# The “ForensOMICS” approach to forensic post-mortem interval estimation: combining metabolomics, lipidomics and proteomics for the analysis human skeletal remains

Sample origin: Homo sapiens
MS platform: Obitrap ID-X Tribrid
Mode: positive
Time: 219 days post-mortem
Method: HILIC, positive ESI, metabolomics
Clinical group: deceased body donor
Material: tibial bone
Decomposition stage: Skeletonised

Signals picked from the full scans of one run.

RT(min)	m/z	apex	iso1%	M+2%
3.41	800.5578	1.1e5	-	-
3.41	866.0950	9.5e4	-	-
3.41	524.4505	9.5e4	-	-
3.41	793.0618	8.9e4	-	-
3.41	496.4195	8.7e4	-	-
3.41	656.5286	8.6e4	-	-
3.41	597.7486	7.9e4	102	-
3.41	464.4295	7.6e4	-	-
3.41	612.7585	7.1e4	-	-
3.41	436.3984	7.0e4	-	-
3.41	651.1192	6.9e4	-	-
3.41	666.4651	6.7e4	-	-
3.41	945.6473	6.4e4	72	-
3.41	760.4603	6.0e4	-	-
3.41	282.1186	5.6e4	-	-
3.41	665.7945	5.1e4	-	-
3.41	967.6619	5.0e4	-	-
3.41	627.0992	4.8e4	-	-
3.41	672.4081	4.5e4	-	-
3.41	910.1210	4.4e4	-	-
3.41	697.4377	4.4e4	-	-
3.41	595.5862	4.0e4	-	-
3.41	680.8034	4.0e4	-	-
3.41	597.5111	4.0e4	-	-
3.41	295.2256	3.9e4	-	-
3.41	710.4470	3.5e4	-	-
3.41	644.4072	3.4e4	-	-
3.41	656.4002	3.4e4	-	-
3.41	832.5023	3.3e4	-	-
3.41	744.4502	3.3e4	-	-
3.41	776.4804	3.3e4	-	-
3.41	658.4745	3.1e4	-	-
3.42	626.3950	3.4e4	-	-
3.43	289.2362	3.0e4	-	-
3.44	690.4926	2.2e5	-	-
3.44	304.2988	1.9e5	-	-
3.44	721.5045	1.9e5	52	-
3.44	539.0478	1.7e5	-	-
3.44	821.5677	1.6e5	59	-
3.44	749.0354	1.6e5	-	-
3.44	482.4038	1.6e5	-	-
3.44	964.7107	1.5e5	-	-
3.44	949.7192	1.5e5	-	-
3.44	231.1694	1.4e5	-	-
3.44	552.4816	1.3e5	-	-
3.44	660.9837	1.3e5	-	-
3.44	923.6341	1.1e5	76	-
3.44	616.9575	1.1e5	-	-
3.44	469.3596	1.1e5	-	-
3.44	771.0481	1.0e5	-	-
3.44	902.1236	1.0e5	-	-
3.44	607.7614	1.0e5	-	-
3.44	614.4815	1.0e5	-	-
3.44	480.4246	8.6e4	-	-
3.44	624.9550	8.6e4	-	-
3.44	773.6153	8.5e4	-	-
3.44	880.6119	8.2e4	91	-
3.44	877.6620	7.1e4	-	-
3.44	228.1333	7.1e4	-	-
3.44	833.6360	6.9e4	-	-
3.44	716.4340	6.9e4	-	-
3.44	651.4544	6.7e4	-	-
3.44	453.4153	6.3e4	-	-
3.44	237.1588	5.2e4	-	-
3.44	866.5961	5.1e4	-	-
3.44	909.6195	4.9e4	-	-
3.44	936.5650	4.9e4	-	-
3.44	534.7190	4.8e4	-	-
3.44	613.0923	4.4e4	-	-
3.44	150.1020	4.2e4	-	-
3.44	375.3463	4.2e4	-	-
3.44	166.0968	3.9e4	-	-
3.44	666.4203	3.9e4	-	-
3.44	578.7448	3.8e4	-	-
3.44	968.1623	3.8e4	-	-
3.44	600.4295	3.8e4	-	-
3.44	688.4834	3.6e4	-	-
3.44	121.0391	3.6e4	-	-
3.44	165.1128	3.6e4	-	-
3.44	430.2631	3.5e4	-	-
3.44	727.5251	3.4e4	-	-
3.44	820.5061	3.3e4	-	-
3.44	501.3812	3.3e4	-	-
3.47	173.4616	1.1e5	-	-
3.47	700.5546	9.8e4	-	-
3.47	687.9316	9.4e4	-	-
3.47	453.3424	9.3e4	-	-
3.47	668.9809	8.1e4	-	-
3.47	508.9924	6.5e4	-	-
3.47	793.5626	4.6e4	-	-
3.47	284.2069	4.5e4	-	-
3.47	483.4072	4.5e4	-	-
3.47	666.9701	4.4e4	-	-
3.47	385.3784	4.2e4	-	-
3.47	392.7482	4.1e4	-	-
3.47	642.1096	4.0e4	-	-
3.47	702.2109	3.4e4	-	-
3.47	527.4336	3.4e4	-	-
3.47	109.0755	3.2e4	-	-
3.47	124.0388	2.9e4	-	-
3.48	142.0969	2.1e5	-	-
3.48	513.8871	2.0e5	-	-
3.48	152.0812	1.7e5	-	-
3.48	127.1224	1.7e5	-	-
3.48	843.5802	1.4e5	-	-
3.48	156.1125	1.1e5	-	-
3.48	636.4437	1.1e5	-	-
3.48	124.0752	8.2e4	-	-
3.48	167.1172	7.2e4	-	-
3.48	555.8532	7.1e4	-	-
3.48	837.0874	5.3e4	-	-
3.48	184.1438	4.8e4	-	-
3.48	950.7225	4.8e4	-	-
3.48	980.5907	4.6e4	-	-
3.48	166.1220	4.6e4	-	-
3.48	543.3385	4.4e4	-	-
3.48	657.5314	3.9e4	-	-
3.48	139.9873	3.6e4	-	-
3.48	655.0775	3.4e4	-	-
3.48	779.0469	3.4e4	-	-
3.48	129.1017	3.3e4	-	-
3.48	192.1124	3.2e4	-	-
3.48	557.4384	3.1e4	-	-
3.51	116.1177	1.2e5	-	-
3.51	168.1125	9.8e4	-	-
3.51	270.1074	4.5e4	-	-
3.51	513.3194	3.0e4	-	-
3.52	471.7944	1.5e5	-	-
3.52	173.4606	9.4e4	-	-
3.52	453.7839	7.1e4	-	-
3.52	492.8150	4.3e4	-	-
3.52	859.1006	3.8e4	-	-
3.52	521.7709	3.8e4	-	-
3.52	414.3205	3.6e4	-	-
3.52	658.5080	2.9e4	-	-
3.54	159.0910	3.4e4	-	-
3.55	242.1166	8.0e4	-	-
3.55	186.0906	6.8e4	-	-
3.55	646.9685	5.1e4	-	-
3.55	140.1176	4.9e4	-	-
3.55	114.1272	4.2e4	-	-
3.55	644.4567	3.9e4	-	-
3.55	661.4853	3.9e4	-	-
3.55	138.0908	3.7e4	-	-
3.55	183.1485	3.1e4	-	-
3.56	116.1064	2.0e5	-	-
3.57	138.1020	6.0e4	-	-
3.57	179.9695	4.4e4	-	-
3.57	114.1021	4.3e4	-	-
3.57	392.1963	3.1e4	-	-
3.58	167.0921	5.8e4	-	-
3.58	140.0813	5.2e4	-	-
3.58	142.1221	4.5e4	-	-
3.58	331.0010	4.1e4	-	-
3.58	584.3550	4.0e4	-	-
3.58	606.3677	4.0e4	-	-
3.58	279.2308	3.6e4	-	-
3.58	196.1253	3.6e4	-	-
3.58	598.4178	3.6e4	-	-
3.58	180.9898	3.3e4	-	-
3.58	193.1330	3.1e4	-	-
3.60	187.0570	8.3e4	-	-
3.60	201.1590	5.7e4	-	-
3.60	216.0873	5.4e4	-	-
3.60	626.0615	3.5e4	-	-
3.60	180.1012	3.5e4	-	-
3.60	186.2208	3.2e4	-	-
3.60	595.5856	3.1e4	-	-
3.60	260.1019	2.9e4	-	-
3.60	562.3417	2.9e4	-	-
3.62	178.0605	3.5e4	-	-
3.63	173.4600	2.2e5	-	-
3.63	599.8793	1.3e5	-	-
3.63	233.1276	1.1e5	-	-
3.63	191.1171	1.1e5	-	-
3.63	181.1328	9.1e4	-	-
3.63	153.1017	7.1e4	-	-
3.63	130.1616	6.5e4	-	-
3.63	157.1329	6.1e4	-	-
3.63	609.4342	5.8e4	-	-
3.63	628.3813	5.8e4	-	-
3.63	130.1623	5.6e4	-	-
3.63	156.1377	4.8e4	-	-
3.63	540.3285	4.2e4	-	-
3.63	423.7760	4.2e4	-	-
3.63	152.1177	3.8e4	-	-
3.63	246.1691	3.8e4	-	-
3.63	866.5958	3.7e4	-	-
3.63	474.2895	3.7e4	-	-
3.63	445.7889	3.5e4	-	-
3.63	695.4802	3.3e4	-	-
3.63	625.7263	3.2e4	-	-
3.63	228.1698	3.1e4	-	-
3.63	862.6708	3.1e4	-	-
3.63	392.3727	3.1e4	-	-
3.63	842.0230	3.1e4	-	-
3.63	227.1745	3.0e4	-	-
3.66	166.0969	5.9e4	-	-
3.66	109.0756	5.1e4	-	-
3.66	564.0699	3.7e4	-	-
3.66	185.1278	3.4e4	-	-
3.66	269.1276	3.3e4	-	-
3.66	328.1492	3.0e4	-	-
3.67	188.1275	1.6e5	-	-
3.67	173.4620	1.3e5	-	-
3.67	126.1021	6.4e4	-	-
3.67	393.2090	4.6e4	-	-
3.67	247.1433	3.6e4	-	-
3.67	578.7448	3.1e4	-	-
3.67	656.3981	3.0e4	-	-
3.67	909.6194	2.9e4	-	-
3.68	513.8164	6.5e4	-	-
3.68	573.8488	4.0e4	-	-
3.69	453.3426	6.4e4	-	-
3.69	208.1325	4.0e4	-	-
3.69	968.1634	3.2e4	-	-
3.69	179.1173	1.9e5	-	-
3.69	164.0925	1.8e5	-	-
3.69	189.1015	1.3e5	-	-
3.69	261.1300	5.1e4	-	-
3.69	150.0908	4.6e4	-	-
3.69	788.4759	4.4e4	-	-
3.69	650.3937	3.7e4	-	-
3.69	422.3832	3.5e4	-	-
3.69	372.2588	3.4e4	-	-
3.69	437.2344	3.2e4	-	-
3.69	732.4568	3.2e4	-	-
3.70	116.0702	4.0e4	-	-
3.71	217.1539	8.5e4	-	-
3.71	640.4019	2.9e4	-	-
3.72	146.0707	1.2e5	-	-
3.72	169.1330	1.1e5	-	-
3.72	153.1129	6.3e4	-	-
3.72	220.1324	4.8e4	-	-
3.72	199.1434	4.6e4	-	-
3.72	169.1442	4.0e4	-	-
3.72	274.2731	3.9e4	-	-
3.72	683.4980	3.5e4	-	-
3.72	298.1849	3.4e4	-	-
3.72	198.1271	3.0e4	-	-
3.74	147.0911	1.1e5	-	-
3.74	732.5090	4.0e4	-	-
3.74	192.0471	2.9e4	-	-
3.75	114.1021	5.7e4	-	-
3.76	135.0911	2.0e5	-	-
3.76	105.0694	9.4e4	-	-
3.76	174.1231	6.0e4	-	-
3.76	165.1016	4.1e4	-	-
3.76	289.2362	3.1e4	-	-
3.76	351.1331	2.9e4	-	-
3.76	124.0388	2.9e4	-	-
3.77	240.1698	5.9e4	-	-
3.77	134.0959	4.7e4	-	-
3.77	680.8042	4.3e4	-	-
3.77	138.0544	3.5e4	-	-
3.78	279.1330	5.2e4	-	-
3.78	177.1016	4.4e4	-	-
3.78	627.0996	3.6e4	-	-
3.78	658.5074	3.2e4	-	-
3.79	152.0812	2.1e5	-	-
3.79	350.3256	3.4e4	-	-
3.79	401.7628	2.9e4	-	-
3.80	136.0864	7.8e4	-	-
3.81	690.9939	8.6e4	-	-
3.81	184.1073	6.1e4	-	-
3.81	528.9054	5.9e4	-	-
3.81	627.4341	5.6e4	-	-
3.81	122.0959	5.4e4	-	-
3.81	580.9287	5.1e4	-	-
3.81	174.1019	5.0e4	-	-
3.81	126.1021	4.9e4	-	-
3.81	210.1593	4.4e4	-	-
3.81	906.6960	4.4e4	-	-
3.81	556.4033	3.9e4	-	-
3.81	657.5320	3.7e4	-	-
3.81	124.0752	3.5e4	-	-
3.81	558.9157	3.4e4	-	-
3.81	909.6198	3.1e4	112	-
3.81	818.6444	3.0e4	-	-
3.82	198.0787	7.5e4	-	-
3.82	314.1697	2.9e4	-	-
3.86	293.2424	1.5e5	-	-
3.86	208.1073	3.0e4	-	-
3.86	688.4831	2.9e4	-	-
3.87	142.1220	1.8e5	-	-
3.87	142.0969	1.7e5	-	-
3.87	110.0595	1.2e5	-	-
3.87	593.0863	1.1e5	-	-
3.87	577.8666	7.5e4	-	-
3.87	597.0449	6.2e4	-	-
3.87	484.3791	5.5e4	-	-
3.87	224.1273	4.9e4	-	-
3.87	519.3755	4.8e4	-	-
3.87	600.4662	4.8e4	-	-
3.87	543.3385	4.7e4	-	-
3.87	864.0347	4.5e4	-	-
3.87	534.7192	4.4e4	-	-
3.87	173.0778	4.3e4	-	-
3.87	130.1626	3.8e4	-	-
3.87	886.0493	3.7e4	-	-
3.87	287.0838	3.6e4	-	-
3.87	613.5059	3.6e4	-	-
3.87	190.0968	3.4e4	-	-
3.87	866.5966	3.4e4	-	-
3.87	415.2531	3.4e4	-	-
3.87	683.4982	3.3e4	-	-
3.87	727.5242	3.3e4	-	-
3.87	146.0999	3.3e4	-	-
3.87	967.6609	3.2e4	-	-
3.88	469.7978	3.6e4	-	-
3.88	453.7839	3.1e4	-	-
3.88	227.1746	2.9e4	-	-
3.89	169.1441	1.7e5	-	-
3.89	223.1432	6.3e4	-	-
3.89	201.1227	4.7e4	-	-
3.89	180.1011	4.2e4	-	-
3.89	600.4300	3.7e4	-	-
3.89	226.1178	3.4e4	-	-
3.89	491.3077	2.9e4	-	-
3.91	700.4245	3.0e4	-	-
3.93	152.1064	6.2e4	-	-
3.93	658.4736	3.6e4	-	-
3.93	165.1016	3.1e4	-	-
3.93	968.1633	3.0e4	-	-
3.93	181.0964	3.0e4	-	-
3.94	173.4603	1.1e5	-	-
3.94	245.0945	7.7e4	-	-
3.94	160.0962	3.0e4	-	-
3.94	640.4011	2.9e4	-	-
3.97	640.7366	2.9e4	-	-
3.98	821.5678	1.7e5	-	-
3.98	138.0656	1.3e5	-	-
3.98	140.0523	1.1e5	-	-
3.98	228.1585	1.0e5	-	-
3.98	512.4142	9.8e4	-	-
3.98	230.1742	9.1e4	-	-
3.98	688.4323	8.4e4	-	-
3.98	880.6122	8.3e4	-	-
3.98	131.0632	6.3e4	-	-
3.98	848.5125	6.2e4	-	-
3.98	144.0802	6.1e4	-	-
3.98	171.1121	6.0e4	-	-
3.98	666.1286	5.8e4	-	-
3.98	143.1173	5.7e4	-	-
3.98	924.6370	5.4e4	-	-
3.98	820.5086	5.3e4	-	-
3.98	744.4510	4.9e4	-	-
3.98	199.1434	4.6e4	-	-
3.98	680.8041	4.3e4	-	-
3.98	422.3833	4.0e4	-	-
3.98	569.4799	3.9e4	-	-
3.98	788.4767	3.8e4	-	-
3.98	910.1217	3.7e4	-	-
3.98	284.1775	3.6e4	-	-
3.98	644.4568	3.6e4	-	-
3.98	509.4588	3.5e4	-	-
3.98	437.2347	3.3e4	-	-
3.98	213.1225	3.0e4	-	-
3.98	277.1901	3.0e4	-	-
3.98	172.1519	2.9e4	-	-
3.99	479.6420	4.0e4	-	-
4.01	108.0803	1.2e5	-	-
4.01	177.1016	1.1e5	-	-
4.01	539.7168	1.0e5	-	-
4.01	126.1020	6.2e4	-	-
4.01	191.1172	5.7e4	-	-
4.01	598.4175	4.9e4	-	-
4.01	150.1019	4.8e4	-	-
4.01	489.8143	3.9e4	-	-
4.01	293.2424	3.8e4	-	-
4.01	117.1381	3.6e4	-	-
4.01	578.7455	3.5e4	-	-
4.01	658.5077	3.4e4	-	-
4.01	484.3791	3.4e4	-	-
4.01	171.0547	3.3e4	-	-
4.01	240.1797	3.2e4	-	-
4.01	641.7751	3.1e4	-	-
4.02	244.0417	1.6e5	-	-
4.02	133.0755	1.2e5	-	-
4.04	111.0912	1.9e5	-	-
4.05	210.1593	7.6e4	-	-
4.05	372.2585	3.2e4	-	-
4.06	173.4597	1.8e5	-	-
4.06	130.0857	1.6e5	-	-
4.06	187.1434	7.7e4	-	-
4.06	170.1281	7.6e4	-	-
4.06	245.0450	5.5e4	-	-
4.06	492.3760	5.4e4	-	-
4.06	550.9183	5.4e4	-	-
4.06	600.3811	4.3e4	-	-
4.06	525.0412	4.2e4	-	-
4.06	180.0873	4.1e4	-	-
4.06	642.1100	4.0e4	-	-
4.06	120.0803	3.5e4	-	-
4.06	204.1417	3.5e4	-	-
4.06	196.0644	3.3e4	-	-
4.06	136.0864	3.1e4	-	-
4.07	149.0816	4.7e4	-	-
4.07	139.0860	2.9e4	-	-
4.09	158.0240	3.3e4	-	-
